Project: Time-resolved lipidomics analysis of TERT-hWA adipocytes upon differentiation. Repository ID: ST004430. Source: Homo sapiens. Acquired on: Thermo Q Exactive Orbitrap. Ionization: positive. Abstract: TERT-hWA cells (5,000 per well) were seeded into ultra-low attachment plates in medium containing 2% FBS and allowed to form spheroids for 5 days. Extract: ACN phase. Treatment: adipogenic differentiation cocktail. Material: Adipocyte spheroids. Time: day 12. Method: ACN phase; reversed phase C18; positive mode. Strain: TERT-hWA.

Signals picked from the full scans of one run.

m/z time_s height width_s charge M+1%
378.3211 1935 5.3e4 18 - -
332.8972 1935 5.2e4 29 - -
276.2618 1935 4.6e4 21 - -
352.9834 1938 1.0e5 693 - -
405.2638 1938 4.7e4 16 - -
567.3219 1941 1.5e5 868 - -
442.3019 1941 1.1e5 1049 - -
385.2354 1941 1.1e5 1033 - -
684.8041 1941 8.3e4 193 - -
253.1050 1941 7.4e4 404 - -
277.1780 1941 7.2e4 999 - -
257.1748 1941 6.7e4 34 - -
353.1939 1941 5.9e4 50 - -
281.2107 1941 5.5e4 24 - -
391.1077 1943 1.2e5 1025 - -
351.1783 1943 7.0e4 108 - -
283.1754 1943 6.7e4 53 - -
279.1939 1943 6.0e4 34 - -
437.8758 1946 1.8e5 1033 - -
349.0604 1946 1.7e5 794 - -
369.1890 1946 1.2e5 770 - -
335.1749 1946 9.7e4 812 - -
845.8018 1946 5.3e4 24 - -
267.1580 1949 1.3e5 959 - -
300.1137 1949 6.0e4 50 - -
309.2837 1949 5.7e4 13 - -
439.8725 1949 5.1e4 18 - -
262.0507 1951 1.8e5 349 - -
388.2547 1951 7.4e4 953 - -
886.7682 1951 5.9e4 21 - -
719.8547 1954 1.8e5 16 - -
651.8673 1954 1.7e5 58 - -
311.2561 1954 1.2e5 1151 - -
309.1313 1954 1.1e5 651 - -
283.9732 1954 7.9e4 21 - -
402.3583 1954 5.5e4 19 - -
277.9104 1957 1.8e5 16 - -
935.8053 1957 1.6e5 8 - -
399.3086 1957 1.6e5 50 - -
443.3349 1957 1.6e5 21 - -
261.1102 1957 1.6e5 1038 - -
457.2776 1957 1.5e5 32 - -
748.8541 1957 1.5e5 13 - -
787.8410 1957 1.5e5 13 - -
259.1524 1957 1.4e5 55 - -
629.8627 1957 1.4e5 16 - -
413.8852 1957 1.4e5 13 - -
1032.7725 1957 1.4e5 11 - -
762.8207 1957 1.4e5 13 - -
694.8329 1957 1.3e5 24 - -
315.1784 1957 1.3e5 29 - -
355.2814 1957 1.3e5 66 - -
1037.7856 1957 1.2e5 8 - -
284.3313 1957 1.2e5 24 - -
271.1897 1957 1.2e5 174 - -
261.1311 1957 1.1e5 16 - -
855.8279 1957 1.1e5 13 - -
345.8978 1957 1.1e5 11 - -
1100.7588 1957 1.1e5 11 - -
481.8730 1957 1.1e5 8 - -
1105.7735 1957 1.1e5 11 - -
816.8418 1957 1.0e5 24 - -
830.8085 1957 1.0e5 24 - -
488.9564 1957 1.0e5 211 - -
793.8462 1957 9.1e4 11 - -
884.8308 1957 8.6e4 11 - -
556.9441 1957 8.6e4 148 - -
269.0744 1957 7.9e4 27 - -
952.8186 1957 7.0e4 11 - -
1034.7714 1957 5.6e4 13 - -
914.8143 1959 1.6e5 11 - -
710.8509 1959 1.6e5 11 2 67
676.8573 1959 1.5e5 11 - -
744.8448 1959 1.5e5 11 2 75
705.8416 1959 1.5e5 11 - -
982.8025 1959 1.4e5 11 - -
1111.2910 1959 1.3e5 8 2 152
264.9286 1959 1.2e5 16 - -
990.7886 1959 1.1e5 13 1 68
270.9779 1959 1.1e5 13 - -
331.2098 1959 1.0e5 11 - -
358.2509 1959 9.8e4 13 - -
642.8633 1959 9.5e4 8 - -
258.1314 1959 8.5e4 8 - -
1152.7692 1959 7.3e4 11 - -
949.3116 1959 5.9e4 11 - -
317.9027 1959 4.9e4 13 - -
773.8287 1962 1.8e5 13 - -
875.8096 1962 1.5e5 11 - -
807.8218 1962 1.5e5 16 - -
909.8027 1962 1.5e5 13 - -
841.8160 1962 1.4e5 11 - -
943.7965 1962 1.4e5 13 1 48
739.8356 1962 1.3e5 13 1 52
922.8008 1962 1.3e5 13 - -
346.0096 1962 1.0e5 8 - -
1048.7562 1962 8.5e4 13 - -
1058.7756 1962 7.4e4 11 - -
849.8034 1962 7.3e4 11 1 40
399.1782 1962 5.8e4 13 - -
